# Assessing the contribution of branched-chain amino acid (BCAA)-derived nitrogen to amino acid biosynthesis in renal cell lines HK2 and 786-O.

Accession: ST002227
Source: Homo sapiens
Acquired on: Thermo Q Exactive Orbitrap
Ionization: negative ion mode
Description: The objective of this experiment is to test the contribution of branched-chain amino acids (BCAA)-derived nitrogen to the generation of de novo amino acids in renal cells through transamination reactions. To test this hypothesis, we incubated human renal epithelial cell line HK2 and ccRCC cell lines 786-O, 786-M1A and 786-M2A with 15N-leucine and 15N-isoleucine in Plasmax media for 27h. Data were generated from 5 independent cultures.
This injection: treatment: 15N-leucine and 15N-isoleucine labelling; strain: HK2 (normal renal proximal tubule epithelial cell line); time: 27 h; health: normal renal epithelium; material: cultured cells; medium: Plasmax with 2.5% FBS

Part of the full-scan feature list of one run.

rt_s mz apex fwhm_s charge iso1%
456 228.995 6.6e4 19 - -
458 95.980 3.0e5 9 - -
458 166.013 2.6e5 23 - -
458 205.159 1.6e5 198 - -
458 213.783 7.8e4 17 - -
459 94.993 6.7e4 13 - -
459 230.016 6.0e4 23 - -
460 220.048 2.2e5 24 - -
460 239.030 6.0e4 17 - -
461 129.092 6.9e5 5 - -
461 146.024 2.4e5 52 - -
461 180.926 9.9e4 34 - -
461 219.051 8.0e4 24 - -
461 371.136 5.7e4 20 - -
463 165.040 7.6e5 54 1 5
463 114.936 1.6e5 9 - -
463 100.004 5.8e4 11 - -
464 286.890 6.5e4 33 - -
465 98.967 8.2e5 10 - -
465 95.980 3.2e5 6 - -
465 246.897 9.1e4 33 - -
465 243.045 6.5e4 21 - -
466 89.024 2.4e5 15 - -
466 76.970 2.2e5 10 - -
466 285.045 8.8e4 28 - -
466 349.099 5.6e4 17 - -
468 116.928 3.8e5 20 - -
468 262.995 3.0e5 30 - -
468 244.067 2.6e5 30 - -
468 203.053 2.1e5 20 - -
468 135.970 1.8e5 196 - -
468 163.061 1.0e5 67 - -
469 260.997 3.1e5 30 - -
470 155.071 7.2e4 121 - -
472 129.092 6.5e5 29 - -
472 85.029 2.8e5 9 - -
472 160.014 6.2e4 18 - -
473 76.970 2.3e5 5 - -
474 98.967 5.5e5 11 - -
474 116.928 3.9e5 6 - -
474 183.082 2.0e5 5 - -
474 164.038 1.4e5 19 - -
474 94.993 5.9e4 10 - -
475 103.999 4.1e5 21 - -
478 141.923 9.3e4 59 - -
482 85.029 3.0e5 23 - -
482 206.046 6.9e4 69 - -
482 253.092 5.9e4 23 - -
483 225.795 1.8e5 76 - -
485 219.186 1.0e5 99 - -
485 289.006 6.3e4 22 - -
487 103.999 4.0e5 11 - -
487 146.965 3.0e5 16 - -
487 76.970 2.6e5 13 - -
487 267.024 1.5e5 19 - -
488 173.092 1.2e5 20 - -
488 292.891 8.0e4 47 - -
489 254.881 1.5e5 51 - -
489 122.967 1.2e5 87 - -
489 206.949 9.6e4 51 - -
489 219.164 8.8e4 52 - -
489 142.917 8.5e4 68 - -
489 94.993 5.9e4 5 - -
491 183.015 1.9e5 51 - -
491 132.923 6.3e4 75 - -
492 116.928 5.5e5 18 - -
492 146.965 3.3e5 22 - -
492 78.919 1.3e5 34 - -
493 223.798 3.2e5 75 - -
493 80.917 1.7e5 65 - -
494 96.969 9.8e5 22 - -
494 400.867 1.1e5 43 - -
494 332.859 6.7e4 41 - -
496 94.993 5.9e4 6 - -
496 171.960 5.6e4 10 - -
497 140.919 8.1e4 61 - -
497 155.946 7.6e4 52 - -
497 330.861 6.0e4 49 - -
498 154.947 7.2e5 25 - -
498 125.900 7.1e5 80 - -
498 95.980 3.7e5 59 - -
498 221.800 2.6e5 61 - -
498 272.883 2.4e5 77 - -
498 313.930 2.2e5 56 - -
498 312.914 8.0e4 34 - -
498 174.961 7.3e4 51 - -
499 103.999 4.1e5 6 - -
499 228.931 3.4e5 48 - -
499 85.029 3.0e5 5 1 7
499 162.960 2.7e5 62 - -
499 76.970 2.6e5 34 - -
499 310.901 1.5e5 53 - -
499 188.939 1.4e5 61 - -
499 93.019 1.1e5 81 - -
499 234.921 1.0e5 51 - -
501 334.896 1.5e5 47 - -
501 294.903 1.5e5 48 - -
501 140.978 8.1e4 63 - -
501 277.050 7.1e4 30 - -
502 132.867 9.3e5 8 - -
502 94.992 7.0e4 5 - -
503 89.024 3.7e5 35 - -
503 275.053 2.0e5 28 - -
503 166.957 9.5e4 70 - -
504 262.907 5.8e4 46 - -
506 178.071 1.0e5 19 - -
506 280.028 8.0e4 18 - -
507 131.046 1.0e5 22 - -
507 244.170 7.6e4 25 - -
507 94.992 6.4e4 5 - -
508 103.999 5.1e5 10 - -
508 178.815 2.6e5 113 - -
508 176.817 1.8e5 71 - -
510 89.024 4.6e5 6 - -
510 239.077 6.8e4 35 - -
511 85.029 3.0e5 11 - -
511 180.812 1.4e5 80 - -
511 219.183 8.3e4 61 - -
512 132.867 8.7e5 21 - -
512 195.041 5.7e4 28 - -
513 115.003 1.3e5 96 - -
513 302.072 9.4e4 38 - -
515 328.878 6.1e4 44 - -
516 78.919 1.4e5 10 - -
516 149.060 7.9e4 187 - -
516 94.993 7.5e4 9 - -
517 116.928 6.5e5 28 - -
517 222.914 6.1e4 56 - -
518 121.029 7.8e5 95 - -
518 349.161 5.8e4 29 - -
520 167.057 1.1e5 183 - -
521 89.024 5.9e5 19 1 5
521 211.001 8.7e4 15 - -
522 102.056 3.8e5 16 - -
522 85.029 3.0e5 16 - -
522 351.961 1.0e5 13 - -
523 245.996 1.7e5 15 - -
523 118.045 1.2e5 15 - -
523 285.989 1.2e5 13 - -
523 153.071 8.8e4 158 - -
523 118.036 7.3e4 6 - -
526 105.936 3.0e5 24 - -
526 303.054 1.3e5 10 - -
526 180.025 1.2e5 11 - -
526 168.050 9.9e4 184 - -
526 200.053 8.2e4 14 - -
526 176.009 7.7e4 8 - -
526 387.037 7.0e4 10 - -
526 86.025 6.9e4 71 - -
526 409.018 6.6e4 9 - -
527 369.993 3.9e5 18 1 19
527 358.135 1.3e5 14 - -
527 351.982 1.2e5 15 - -
527 422.112 6.0e4 6 - -
527 140.032 5.9e4 18 - -
528 129.092 6.5e5 21 - -
528 214.832 4.9e5 144 - -
528 203.028 4.9e5 11 - -
528 293.015 2.6e5 15 1 31
528 158.043 2.4e5 16 - -
528 126.003 2.3e5 4 - -
528 216.830 2.1e5 142 - -
528 294.012 2.0e5 16 - -
528 174.008 8.2e4 16 - -
528 376.091 7.0e4 14 - -
528 506.094 5.7e4 8 - -
530 103.999 5.1e5 25 - -
530 76.970 2.5e5 6 - -
530 300.129 2.0e5 14 - -
530 281.072 1.3e5 9 - -
530 202.033 1.0e5 18 - -
531 114.936 2.2e5 78 - -
531 290.087 1.3e5 15 - -
531 88.048 1.3e5 127 - -
531 93.019 1.1e5 35 - -
531 428.069 8.4e4 5 - -
531 383.113 7.7e4 15 - -
531 172.142 7.5e4 99 - -
531 99.081 5.8e4 23 - -
532 265.047 1.0e6 9 1 6
532 118.055 1.8e5 19 1 14
532 287.029 1.0e5 10 - -
532 512.050 5.6e4 5 - -
533 129.092 6.7e5 32 - -
533 308.098 5.0e5 16 1 12
533 412.043 9.6e4 9 - -
533 124.023 9.3e4 5 - -
533 118.056 9.2e4 10 - -
533 328.124 7.7e4 11 - -
533 118.066 7.6e4 14 - -
535 208.984 7.0e5 27 - -
535 417.187 2.9e5 47 - -
535 364.091 1.3e5 13 - -
535 115.920 1.1e5 20 - -
535 219.164 1.1e5 53 - -
535 434.025 8.8e4 9 - -
535 334.080 7.9e4 15 - -
535 327.021 7.7e4 9 - -
535 123.970 6.9e4 17 - -
535 229.971 5.9e4 22 - -
536 212.834 4.2e5 147 - -
536 126.011 3.9e5 8 1 16
536 118.037 1.2e5 9 - -
536 116.934 1.1e5 175 - -
536 110.024 1.0e5 24 - -
536 306.085 5.9e4 13 - -
537 310.996 1.8e5 20 - -
537 194.868 1.4e5 42 - -
537 419.203 6.7e4 19 - -
538 121.029 7.8e5 6 - -
538 124.002 6.0e5 9 - -
538 123.992 3.8e5 11 - -
538 79.957 2.5e5 17 - -
538 124.001 2.1e5 10 - -
538 272.007 1.7e5 18 - -
538 151.040 1.4e5 198 - -
538 249.170 1.0e5 193 - -
538 207.829 1.0e5 23 - -
538 711.992 9.5e4 13 - -
538 91.040 8.2e4 13 - -
538 396.018 7.8e4 6 - -
538 273.007 6.3e4 15 - -
540 163.999 5.9e5 17 - -
540 382.047 1.7e5 18 - -
540 335.094 1.3e5 20 - -
540 141.092 1.1e5 192 - -
540 357.939 1.1e5 18 - -
540 169.065 1.1e5 137 - -
540 142.050 8.5e4 13 - -
540 499.050 8.3e4 13 - -
540 116.959 6.9e4 104 - -
540 604.988 6.7e4 9 - -
541 375.949 7.6e5 22 1 17
541 298.971 2.6e5 18 1 19
541 543.014 2.1e5 14 1 8
541 564.996 2.1e5 17 - -
541 149.097 1.1e5 193 - -
541 106.981 1.1e5 18 - -
541 646.046 1.0e5 9 - -
541 668.028 9.6e4 12 - -
541 247.981 9.5e4 23 - -
541 213.185 7.7e4 149 - -
541 118.057 7.3e4 20 - -
542 125.006 6.8e5 20 - -
542 138.019 5.8e5 138 - -
542 102.056 4.3e5 30 - -
542 418.000 3.1e5 17 - -
542 299.968 2.3e5 19 - -
542 207.989 2.1e5 19 - -
542 367.104 2.0e5 35 - -
542 521.032 1.8e5 12 - -
542 223.028 9.4e4 11 - -
542 361.006 8.8e4 19 - -
542 75.008 7.8e4 91 - -
542 199.097 6.7e4 12 - -
544 272.999 3.8e5 18 - -
544 376.967 1.6e5 19 - -
544 123.999 1.3e5 13 - -
544 457.992 1.2e5 19 - -
544 123.989 1.0e5 12 - -
544 94.993 9.6e4 33 - -
544 123.968 9.6e4 19 - -
544 124.044 9.4e4 18 - -
544 690.010 8.9e4 14 - -
544 366.108 6.4e4 13 - -
544 197.975 6.4e4 20 - -
544 507.149 6.1e4 20 - -
545 124.012 5.5e5 20 1 12
545 125.004 3.3e5 22 - -
545 124.016 1.5e5 9 - -
545 213.078 1.3e5 192 - -
545 194.082 1.1e5 126 - -
545 418.190 1.0e5 19 - -
545 278.980 1.0e5 30 - -
545 320.091 6.4e4 14 - -
546 95.980 4.1e5 22 - -
546 124.022 3.8e5 6 - -
546 79.956 1.4e5 20 - -
546 453.926 1.0e5 15 1 23
546 523.963 9.8e4 8 - -
546 124.046 8.7e4 10 - -
548 130.050 9.7e5 5 - -
548 123.994 2.7e5 15 - -
548 436.112 2.4e5 11 1 19
548 126.905 8.1e4 37 - -
548 206.010 7.9e4 17 - -
548 416.960 7.0e4 20 - -
548 283.029 6.8e4 19 - -
549 116.928 5.7e5 14 - -
549 124.003 2.9e5 9 - -
550 121.029 8.3e5 15 - -
550 124.003 4.4e5 19 - -
551 76.970 2.6e5 20 - -
551 335.935 8.5e4 13 - -
553 103.999 5.6e5 10 - -
554 258.981 5.5e5 20 1 10
554 80.917 2.0e5 42 - -
554 313.930 2.0e5 19 - -
554 359.119 1.8e5 15 - -
554 269.964 1.3e5 18 - -
554 135.081 1.3e5 196 - -
554 252.883 1.1e5 23 - -
554 130.095 8.5e4 28 - -
554 243.054 8.3e4 30 - -
555 85.029 3.6e5 63 - -
555 254.881 1.3e5 13 - -
555 277.047 1.2e5 10 - -
555 140.978 7.6e4 15 - -
555 170.043 7.0e4 13 - -
555 219.207 6.4e4 20 - -
555 188.939 6.3e4 16 - -
556 89.044 2.0e5 5 - -
556 127.040 7.4e4 15 - -
556 298.989 7.3e4 13 - -
556 288.908 7.2e4 10 - -
556 357.141 6.4e4 13 - -
556 271.090 5.7e4 8 - -
558 89.024 8.4e5 15 - -
558 116.928 8.0e5 10 - -
558 103.999 5.8e5 5 - -
558 210.931 2.7e5 21 - -
558 233.924 1.6e5 19 - -
558 146.965 1.3e5 19 - -
558 234.921 1.2e5 16 - -
558 117.928 1.0e5 21 - -
558 228.931 9.0e4 13 - -
558 239.022 7.4e4 11 - -
559 121.029 8.4e5 9 - -
559 125.900 7.3e5 24 - -
559 113.024 5.6e5 24 - -
559 84.009 4.7e5 144 - -
559 235.953 3.8e5 20 - -
559 119.035 2.8e5 29 - -
559 143.034 2.3e5 24 - -
559 114.936 2.1e5 33 - -
559 310.901 1.5e5 14 - -
559 162.960 1.5e5 10 - -
559 219.186 1.0e5 42 - -
559 292.891 8.4e4 16 - -
560 161.045 4.2e5 34 - -
560 268.103 4.1e5 10 - -
560 128.035 2.7e5 6 - -
560 258.008 1.2e5 36 - -
560 149.045 1.2e5 30 - -
560 161.056 8.1e4 15 - -
560 264.160 6.9e4 19 - -
560 307.166 6.3e4 16 - -
561 262.005 4.4e5 14 - -
561 301.058 2.1e5 20 - -
561 293.015 1.3e5 23 - -
561 227.128 9.0e4 10 - -
561 430.109 7.2e4 6 - -
561 261.978 6.6e4 20 - -
563 116.928 6.4e5 19 - -
563 277.058 3.2e5 14 - -
563 304.015 2.7e5 11 - -
563 215.092 1.2e5 23 - -
563 238.108 9.5e4 46 - -
563 120.045 9.3e4 47 - -
563 265.147 8.8e4 25 - -
563 109.052 7.6e4 19 - -
563 95.014 6.0e4 26 - -
563 302.072 5.9e4 14 - -
564 310.125 7.8e5 15 1 11
564 103.999 6.3e5 10 - -
564 95.980 6.0e5 140 - -
564 293.175 5.0e5 113 - -
564 114.056 4.5e5 5 - -
564 96.977 4.3e5 27 - -
564 188.092 3.3e5 29 - -
564 349.161 1.6e5 18 - -
564 93.019 1.2e5 11 - -
564 283.102 1.2e5 11 - -
564 94.977 8.9e4 22 - -
564 94.990 7.1e4 16 - -
564 430.156 6.5e4 14 - -
564 223.108 6.4e4 15 - -
564 279.076 6.0e4 9 - -
564 239.076 6.0e4 17 - -
564 196.903 5.7e4 18 - -
565 96.969 6.6e5 55 - -
565 305.095 2.3e5 15 - -
565 184.028 9.6e4 14 - -
565 94.983 8.9e4 25 - -
565 327.077 7.8e4 14 - -
565 214.070 6.7e4 24 - -
565 139.023 6.5e4 6 - -
565 358.135 5.6e4 11 - -
566 239.139 8.4e5 192 1 15
566 134.894 7.3e5 6 - -
566 102.056 4.8e5 20 - -
566 76.970 3.9e5 20 - -
566 183.082 3.7e5 5 - -
566 112.051 3.6e5 9 - -
566 171.066 2.4e5 133 - -
566 127.076 1.9e5 198 - -
566 115.920 1.7e5 21 - -
566 146.045 1.0e5 9 - -
566 184.061 9.0e4 31 - -
566 166.022 7.1e4 53 - -
